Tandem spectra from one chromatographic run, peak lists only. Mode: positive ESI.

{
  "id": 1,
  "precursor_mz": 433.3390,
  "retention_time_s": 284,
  "mz": [433.3386, 430.3642, 425.3411, 417.1268, 416.3440, 415.3233, 415.2567, 355.2176, 285.0223, 275.1277, 260.0472, 253.1982, 243.1692, 236.9614, 233.1907, 205.1335, 203.1050, 177.1630, 176.0753, 168.0435, 151.0066, 147.1121, 142.9740, 137.0954, 137.0590, 132.0915, 126.0646, 123.0454, 112.9996, 100.1167, 85.0853],
  "relInt": [100, 4, 7, 5, 9, 4, 5, 6, 5, 8, 5, 6, 7, 5, 5, 7, 14, 7, 6, 6, 5, 6, 5, 6, 10, 7, 5, 9, 8, 5, 6]
}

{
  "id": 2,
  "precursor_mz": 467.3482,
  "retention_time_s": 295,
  "mz": [467.3483, 283.1826, 274.2300, 271.1619, 259.2159, 247.1881, 243.8494, 208.1045, 201.1654, 184.0721, 178.1653, 177.1619, 177.1204, 165.0903, 150.1341, 149.0867, 135.0094, 123.0463, 122.1027, 118.0790, 95.0588, 93.0656],
  "relInt": [100, 9, 6, 6, 6, 6, 5, 6, 6, 7, 8, 5, 12, 5, 5, 7, 6, 8, 5, 6, 7, 6]
}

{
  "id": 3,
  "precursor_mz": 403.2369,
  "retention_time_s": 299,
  "mz": [403.2403, 388.2133, 387.2080, 374.1927, 373.1902, 372.1821, 360.1801, 359.1751, 347.1755, 345.1612, 344.1608, 333.1615, 332.1542, 331.1449, 319.1483, 318.1392, 305.1653, 304.1087, 291.1519, 241.1424, 229.1404, 228.1378, 216.1395, 215.1282, 214.1219, 213.1138, 202.1239, 200.1090, 198.0947, 189.1121, 188.1071, 187.1000, 176.1063, 174.0930, 173.0887, 148.0730],
  "relInt": [46, 33, 37, 24, 87, 15, 11, 21, 24, 25, 13, 24, 12, 12, 11, 11, 18, 11, 14, 14, 16, 65, 13, 12, 31, 69, 46, 21, 21, 15, 100, 24, 12, 50, 15, 17]
}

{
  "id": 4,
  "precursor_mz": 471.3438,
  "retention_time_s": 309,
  "mz": [471.3415, 468.4471, 439.2935, 427.3207, 368.3488, 344.1849, 335.1945, 329.3142, 328.2290, 322.2948, 321.2693, 318.8039, 311.2961, 287.2080, 272.9654, 215.1509, 195.0468, 194.1329, 172.0475, 161.1330, 151.0749, 135.0788, 125.0581],
  "relInt": [100, 8, 6, 6, 6, 7, 7, 6, 9, 6, 7, 6, 21, 7, 5, 7, 7, 7, 7, 6, 9, 7, 7]
}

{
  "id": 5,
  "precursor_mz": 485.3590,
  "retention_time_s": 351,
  "mz": [485.3592, 483.3477, 383.1232, 351.2234, 243.2065, 184.8871, 184.0730, 162.0267, 158.9590, 118.8787],
  "relInt": [100, 6, 8, 9, 10, 8, 9, 9, 8, 8]
}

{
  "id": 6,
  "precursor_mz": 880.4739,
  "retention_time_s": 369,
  "mz": [880.4756, 873.4816, 780.5300, 720.4963, 670.3738, 624.2206, 605.5519, 596.4838, 576.5027, 567.1577, 563.2708, 550.6337, 506.3785, 324.0204, 323.9904, 309.1888, 307.9897, 306.9833, 305.9807, 303.9785, 285.9946, 285.0075, 283.9932, 282.9048, 246.9111, 239.1551, 234.9821, 187.0160, 184.0733, 177.0967, 164.0125, 163.0066, 123.1194, 104.1086, 95.0821, 81.0759],
  "relInt": [46, 6, 8, 6, 6, 6, 9, 8, 8, 6, 7, 6, 7, 5, 6, 6, 11, 14, 100, 6, 9, 10, 7, 6, 6, 6, 7, 6, 10, 6, 6, 6, 7, 13, 6, 6]
}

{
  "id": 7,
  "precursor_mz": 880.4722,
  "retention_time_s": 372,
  "mz": [880.4711, 878.4963, 783.3783, 775.4726, 606.5624, 605.5509, 601.2507, 577.5071, 566.1715, 529.1511, 481.2453, 481.1885, 447.1799, 385.7435, 341.3006, 321.9550, 307.9866, 306.9765, 305.9803, 303.9995, 289.9923, 284.9952, 283.9942, 283.0186, 267.9962, 266.9927, 263.9552, 251.1521, 243.1380, 189.1708, 184.0679, 133.0889, 113.1308, 109.0901, 104.1065, 103.9258],
  "relInt": [27, 4, 4, 4, 5, 6, 4, 5, 4, 4, 5, 5, 4, 4, 4, 5, 4, 16, 100, 8, 5, 4, 4, 6, 4, 4, 4, 4, 4, 5, 5, 4, 6, 5, 10, 4]
}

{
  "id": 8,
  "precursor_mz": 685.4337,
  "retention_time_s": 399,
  "mz": [685.4346, 664.6362, 664.4734, 646.6168, 609.3912, 551.3171, 497.2681, 496.2506, 495.2596, 441.2129, 398.4127, 300.2845, 283.2856, 282.2778, 266.2514, 265.2765, 264.2714, 257.2419, 252.2655, 195.1751, 184.0728, 146.8776, 99.0789],
  "relInt": [100, 5, 5, 6, 4, 4, 11, 5, 4, 4, 6, 12, 5, 9, 4, 6, 9, 5, 9, 6, 4, 5, 5]
}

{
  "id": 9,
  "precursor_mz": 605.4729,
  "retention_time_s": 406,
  "mz": [605.4747, 602.4514, 547.1395, 325.1995, 322.1053, 321.2390, 310.3173, 308.2861, 308.2260, 308.1806, 307.2238, 307.1869, 300.2943, 297.2946, 279.2285, 266.2849, 261.1949, 178.0548, 173.1335, 160.1161, 152.1614, 138.0508, 105.1064, 77.0408],
  "relInt": [100, 3, 6, 3, 4, 8, 3, 4, 10, 3, 40, 5, 3, 4, 4, 3, 5, 4, 5, 4, 4, 4, 5, 5]
}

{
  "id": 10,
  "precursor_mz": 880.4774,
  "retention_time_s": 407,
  "mz": [880.4750, 878.4706, 811.5970, 794.5433, 625.5278, 606.5479, 605.5229, 604.5436, 603.5342, 579.1719, 576.5067, 575.5031, 459.2436, 363.6547, 335.2350, 311.2653, 307.9831, 306.9875, 306.0457, 305.9793, 305.9436, 305.0013, 303.9848, 289.9918, 285.0018, 267.1178, 247.9059, 238.0908, 213.1101, 206.0415, 163.1516, 104.1060],
  "relInt": [14, 6, 6, 6, 3, 5, 6, 3, 4, 5, 4, 4, 4, 6, 5, 6, 4, 11, 3, 100, 4, 9, 12, 7, 6, 6, 5, 5, 5, 6, 5, 9]
}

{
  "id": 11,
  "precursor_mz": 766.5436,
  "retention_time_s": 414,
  "mz": [764.4608, 758.5533, 754.5416, 722.4893, 707.4902, 679.9366, 629.5377, 628.5335, 627.5266, 626.5084, 625.5189, 603.5365, 597.4974, 588.3957, 563.5010, 549.4666, 534.3177, 467.5015, 460.1933, 441.2416, 439.2225, 395.2867, 341.3085, 340.2967, 330.7438, 320.3103, 268.2639, 185.0789, 184.0743, 180.1042, 164.0120, 146.9819, 126.0245, 120.9613, 101.0704, 86.1008],
  "relInt": [4, 8, 4, 4, 5, 5, 4, 6, 5, 4, 6, 6, 7, 6, 7, 4, 4, 5, 5, 5, 5, 4, 7, 4, 4, 5, 4, 7, 100, 4, 10, 11, 5, 5, 4, 5]
}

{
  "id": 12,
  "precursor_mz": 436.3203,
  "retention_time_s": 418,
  "mz": [436.3185, 434.3867, 395.1952, 381.2602, 380.2575, 369.1854, 365.2298, 364.2275, 351.2099, 338.2079, 337.1927, 336.1960, 335.1967, 325.2025, 324.1982, 323.1925, 287.2183, 281.1423, 280.1381, 276.1494, 268.1320, 244.1350, 240.1045, 235.0126, 225.1120, 218.1130, 217.1441, 217.0843, 201.1259, 200.0993, 194.1913, 188.1062, 184.8936, 174.1019, 154.1254, 151.0799],
  "relInt": [13, 5, 5, 10, 21, 5, 36, 100, 8, 6, 9, 14, 7, 4, 9, 6, 5, 5, 6, 6, 5, 4, 5, 5, 5, 5, 17, 4, 6, 6, 5, 18, 8, 5, 5, 6]
}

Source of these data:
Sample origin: Mus musculus
Mass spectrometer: impact
Genotype: ApoE knockout
Material: feces
Study: ApoE-Knockout Mice Hypoxia Antibiotics
Keywords: Fecal, Mouse, Hypoxia
Repository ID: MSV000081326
